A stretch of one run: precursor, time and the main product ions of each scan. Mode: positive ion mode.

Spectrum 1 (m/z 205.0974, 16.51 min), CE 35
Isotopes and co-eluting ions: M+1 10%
M/Z: 188.0732
relative abundance: 100

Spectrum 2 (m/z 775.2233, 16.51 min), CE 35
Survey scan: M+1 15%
M/Z: 251.1866; 301.1425; 304.1424; 315.0309; 316.3846; 398.3260; 415.3174; 432.1346; 464.9186; 465.9493; 466.9891; 491.2436; 537.9973; 593.4705; 595.0608; 611.2846; 613.0099; 627.2422; 628.1761; 629.0048; 637.5493; 642.7042; 651.2675; 652.1197; 708.3712; 716.7123; 718.9102; 755.4066
relative abundance: 8; 3; 27; 3; 12; 4; 8; 12; 15; 56; 100; 14; 16; 3; 15; 5; 42; 11; 24; 54; 20; 5; 18; 21; 49; 7; 7; 5

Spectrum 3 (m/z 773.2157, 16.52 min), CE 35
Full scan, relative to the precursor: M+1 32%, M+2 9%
M/Z: 303.1653; 345.0709; 369.1418; 447.1248; 449.0603; 465.0654; 593.1486; 611.0164; 626.3193; 626.9315; 754.9573
relative abundance: 44; 5; 3; 3; 11; 100; 2; 35; 3; 51; 3

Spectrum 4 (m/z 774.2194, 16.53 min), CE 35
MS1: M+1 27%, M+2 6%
M/Z: 303.1021; 304.0569; 345.1811; 346.1631; 379.0768; 414.0866; 449.0328; 450.1459; 465.0964; 466.1349; 490.3036; 593.2778; 594.5557; 611.1885; 611.9725; 627.7499; 630.6529; 641.7387; 651.0472; 655.5339; 698.3887; 707.4335; 717.5429; 719.4640; 725.7213; 732.7029; 738.3779; 755.9467
relative abundance: 38; 45; 6; 14; 5; 11; 5; 30; 63; 100; 8; 5; 13; 18; 52; 61; 7; 6; 14; 5; 12; 35; 12; 21; 14; 6; 10; 10

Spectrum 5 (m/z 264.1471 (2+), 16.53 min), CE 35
M/Z: 98.0431; 115.1039; 223.1247; 255.7902; 305.2112; 413.1050; 439.2064
relative abundance: 4; 10; 5; 100; 3; 28; 4

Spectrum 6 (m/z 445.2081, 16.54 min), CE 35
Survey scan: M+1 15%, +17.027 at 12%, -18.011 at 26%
M/Z: 145.0666; 163.0832; 163.9605; 241.2042; 244.9829; 260.1334; 265.1632; 266.0737; 270.8876; 271.9466; 283.2139; 289.0107; 307.1794; 313.0780; 318.7898; 323.0847; 325.0407; 325.9695; 329.3603; 348.2062; 380.3232; 385.0972; 399.1511; 409.2959; 417.2816; 427.1329; 428.1278; 435.9116
relative abundance: 12; 25; 28; 12; 12; 12; 19; 16; 34; 26; 27; 37; 15; 22; 10; 10; 78; 100; 13; 10; 15; 49; 14; 15; 14; 74; 29; 19

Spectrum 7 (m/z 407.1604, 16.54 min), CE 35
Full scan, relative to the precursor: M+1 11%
M/Z: 177.0257; 245.1420; 332.0892
relative abundance: 3; 100; 4

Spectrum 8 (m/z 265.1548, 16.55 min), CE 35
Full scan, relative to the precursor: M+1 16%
M/Z: 114.1234; 152.1809; 177.1026; 206.1721; 247.1757; 248.1843; 256.1803
relative abundance: 10; 6; 62; 18; 3; 100; 13

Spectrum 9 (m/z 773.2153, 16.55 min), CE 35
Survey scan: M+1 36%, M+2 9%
M/Z: 303.0505; 345.0308; 413.0489; 447.1508; 449.1939; 465.0447; 593.0188; 610.9684; 626.8259
relative abundance: 38; 4; 3; 2; 9; 100; 3; 39; 56

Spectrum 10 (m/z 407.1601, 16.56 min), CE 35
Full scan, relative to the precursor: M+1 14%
M/Z: 245.1449; 332.1395
relative abundance: 100; 3

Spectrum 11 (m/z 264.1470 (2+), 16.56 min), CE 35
M/Z: 98.0453; 115.0903; 223.1101; 255.7245; 305.2572; 413.1718; 439.1612
relative abundance: 3; 10; 4; 100; 3; 23; 4

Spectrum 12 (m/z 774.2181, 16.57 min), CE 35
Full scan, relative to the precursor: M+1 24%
M/Z: 228.9789; 252.0541; 303.1305; 304.0592; 345.3617; 430.4667; 446.9968; 448.1995; 449.1879; 450.0049; 465.3884; 466.1099; 483.3690; 540.6945; 569.3300; 580.4527; 594.1394; 611.4253; 612.0712; 626.9560; 627.8698; 660.4350; 679.6827; 700.7786; 707.5019; 739.4529; 755.8479; 756.7565
relative abundance: 9; 7; 59; 68; 7; 9; 18; 11; 38; 13; 56; 79; 7; 7; 11; 9; 18; 29; 38; 58; 100; 8; 9; 14; 7; 11; 48; 9

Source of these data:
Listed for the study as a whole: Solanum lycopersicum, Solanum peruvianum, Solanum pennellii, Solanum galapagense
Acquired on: LTQ-FT (Thermo Fisher Scientific)
This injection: tissue: fruit; organism: Solanum galapagense; cultivar: LA1408
Study: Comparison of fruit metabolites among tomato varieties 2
